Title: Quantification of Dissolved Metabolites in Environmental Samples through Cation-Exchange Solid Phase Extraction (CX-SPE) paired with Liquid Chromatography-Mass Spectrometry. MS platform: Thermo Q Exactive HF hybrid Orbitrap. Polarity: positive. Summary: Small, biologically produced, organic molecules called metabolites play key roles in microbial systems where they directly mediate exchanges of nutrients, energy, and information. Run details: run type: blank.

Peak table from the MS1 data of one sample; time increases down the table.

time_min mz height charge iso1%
8.01 262.144 2.2e4 - -
8.01 658.251 2.1e4 - -
8.01 261.121 2.0e4 - -
8.01 141.102 1.8e4 - -
8.01 371.327 1.8e4 - -
8.01 153.074 1.7e4 - -
8.01 109.102 1.7e4 - -
8.01 180.113 1.6e4 - -
8.03 141.034 3.9e4 - -
8.03 215.110 2.9e4 - -
8.03 170.081 2.6e4 - -
8.03 211.932 2.4e4 - -
8.03 102.055 2.3e4 - -
8.03 100.051 2.1e4 - -
8.03 156.991 1.9e4 - -
8.03 174.055 1.7e4 - -
8.03 659.287 1.7e4 - -
8.03 156.102 1.7e4 - -
8.04 103.956 2.3e4 - -
8.04 294.952 2.2e4 - -
8.04 369.102 2.1e4 - -
8.04 115.095 1.9e4 - -
8.04 153.102 1.8e4 - -
8.04 164.107 1.6e4 - -
8.06 105.045 1.1e5 - -
8.06 233.121 3.8e4 - -
8.06 147.055 1.9e4 - -
8.06 427.155 1.7e4 - -
8.07 412.390 9.4e4 - -
8.07 153.077 2.2e4 - -
8.07 397.398 2.1e4 - -
8.07 212.164 1.8e4 - -
8.07 436.198 1.5e4 - -
8.09 331.202 2.0e4 - -
8.09 150.092 1.9e4 - -
8.10 98.097 8.3e4 - -
8.10 217.090 2.5e4 - -
8.10 154.086 2.3e4 - -
8.10 148.112 2.1e4 - -
8.10 91.042 1.8e4 - -
8.12 570.677 2.2e4 - -
8.12 352.260 1.9e4 - -
8.12 551.709 1.6e4 - -
8.15 346.155 2.8e4 - -
8.15 216.124 2.6e4 - -
8.15 81.071 2.0e4 - -
8.17 274.012 3.4e4 - -
8.17 492.238 2.1e4 - -
8.17 140.071 1.5e4 - -
8.18 385.197 5.1e4 - -
8.18 216.067 2.9e4 - -
8.18 173.071 2.3e4 - -
8.18 113.060 1.8e4 - -
8.20 441.137 6.7e4 - -
8.20 379.172 4.1e4 - -
8.20 485.100 3.8e4 - -
8.20 121.029 2.2e4 - -
8.20 227.175 1.9e4 - -
8.20 151.050 1.9e4 - -
8.20 102.055 1.8e4 - -
8.20 272.152 1.8e4 - -
8.21 105.045 1.3e5 - -
8.21 236.082 6.1e4 - -
8.21 696.187 3.9e4 - -
8.21 178.058 2.7e4 - -
8.21 315.218 1.8e4 - -
8.21 674.206 1.8e4 - -
8.21 120.081 1.8e4 - -
8.23 427.155 2.1e4 - -
8.23 170.100 1.7e4 - -
8.26 136.076 2.5e4 - -
8.26 109.102 2.0e4 - -
8.28 235.913 2.4e4 - -
8.28 82.053 2.1e4 - -
8.28 372.962 1.7e4 - -
8.29 405.054 1.5e5 - -
8.29 189.114 1.5e5 - -
8.29 117.103 1.5e5 - -
8.29 94.066 1.4e5 - -
8.29 125.091 1.3e5 - -
8.29 108.056 1.3e5 - -
8.29 141.114 1.3e5 - -
8.29 198.124 1.2e5 - -
8.29 257.152 1.2e5 - -
8.29 138.066 1.2e5 - -
8.29 137.108 1.1e5 - -
8.29 170.093 1.1e5 - -
8.29 145.097 1.1e5 - -
8.29 184.108 1.0e5 - -
8.29 230.140 1.0e5 - -
8.29 232.119 1.0e5 - -
8.29 96.056 1.0e5 - -
8.29 123.056 9.8e4 - -
8.29 114.067 9.2e4 - -
8.29 121.076 9.2e4 - -
8.29 246.135 9.0e4 - -
8.29 153.077 8.6e4 - -
8.29 239.150 8.6e4 - -
8.29 131.082 8.5e4 - -
8.29 318.170 8.4e4 - -
8.29 117.066 8.3e4 - -
8.29 403.234 8.0e4 - -
8.29 96.081 7.8e4 - -
8.29 243.135 7.8e4 - -
8.29 273.147 7.6e4 - -
8.29 172.109 7.6e4 - -
8.29 394.234 7.5e4 - -
8.29 194.129 7.3e4 - -
8.29 169.097 7.3e4 - -
8.29 245.114 7.0e4 - -
8.29 120.056 6.9e4 - -
8.29 112.051 6.7e4 - -
8.29 244.119 6.6e4 - -
8.29 151.087 6.5e4 - -
8.29 152.107 6.4e4 - -
8.29 137.071 6.3e4 - -
8.29 336.326 6.2e4 - -
8.29 198.149 6.2e4 - -
8.29 155.082 6.0e4 - -
8.29 371.092 5.9e4 - -
8.29 245.150 5.7e4 - -
8.29 217.108 5.4e4 - -
8.29 407.051 5.0e4 - -
8.29 167.118 5.0e4 - -
8.29 411.261 4.8e4 - -
8.29 160.108 4.6e4 - -
8.29 157.134 4.4e4 - -
8.29 299.160 4.3e4 - -
8.29 166.087 4.0e4 - -
8.29 187.121 4.0e4 - -
8.29 353.207 3.9e4 - -
8.29 157.170 3.9e4 - -
8.29 108.081 3.6e4 - -
8.29 226.108 3.6e4 - -
8.29 208.170 3.6e4 - -
8.31 139.050 1.4e5 - -
8.31 105.045 9.7e4 - -
8.31 448.194 1.9e4 - -
8.32 138.055 9.3e4 - -
8.32 154.087 2.8e4 - -
8.32 67.030 2.5e4 - -
8.32 401.248 2.2e4 - -
8.32 714.212 1.9e4 - -
8.32 551.710 1.7e4 - -
8.34 409.005 9.6e4 1 21
8.34 579.688 3.5e4 - -
8.34 237.076 3.3e4 - -
8.34 280.121 2.2e4 - -
8.34 157.061 2.1e4 - -
8.34 506.206 1.9e4 - -
8.34 250.941 1.9e4 - -
8.34 126.055 1.8e4 - -
8.34 222.149 1.5e4 - -
8.35 107.071 2.5e4 - -
8.35 178.987 2.4e4 - -
8.35 423.021 2.0e4 - -
8.35 421.174 1.8e4 - -
8.37 105.045 1.0e5 - -
8.37 154.050 3.4e4 - -
8.37 421.049 1.5e4 - -
8.39 114.055 2.3e4 - -
8.39 361.603 1.7e4 - -
8.39 436.198 1.7e4 - -
8.40 229.199 2.3e4 - -
8.40 174.113 2.1e4 - -
8.40 121.040 1.9e4 - -
8.40 215.035 1.9e4 - -
8.40 179.111 1.8e4 - -
8.42 121.029 2.6e4 - -
8.42 126.970 1.9e4 - -
8.42 224.100 1.8e4 - -
8.42 101.116 1.7e4 - -
8.43 130.123 1.3e5 - -
8.43 188.129 2.0e4 - -
8.43 285.182 1.5e4 - -
8.45 275.278 2.2e4 - -
8.45 379.592 2.0e4 - -
8.45 294.952 1.9e4 - -
8.45 173.071 1.8e4 - -
8.45 129.139 1.8e4 - -
8.45 170.129 1.6e4 - -
8.46 498.148 3.1e4 - -
8.46 218.936 2.1e4 - -
8.46 185.129 1.7e4 - -
8.48 407.050 2.5e4 - -
8.48 188.165 1.8e4 - -
8.50 242.223 2.6e4 - -
8.51 474.647 3.2e4 - -
8.51 120.081 2.4e4 - -
8.51 128.071 2.2e4 - -
8.51 156.991 1.8e4 - -
8.53 303.126 2.9e4 - -
8.53 153.027 2.7e4 - -
8.53 614.249 2.2e4 - -
8.53 150.113 2.1e4 - -
8.53 210.044 1.6e4 - -
8.54 405.200 1.5e5 - -
8.54 135.044 3.2e4 - -
8.54 469.705 2.4e4 - -
8.54 172.109 2.3e4 - -
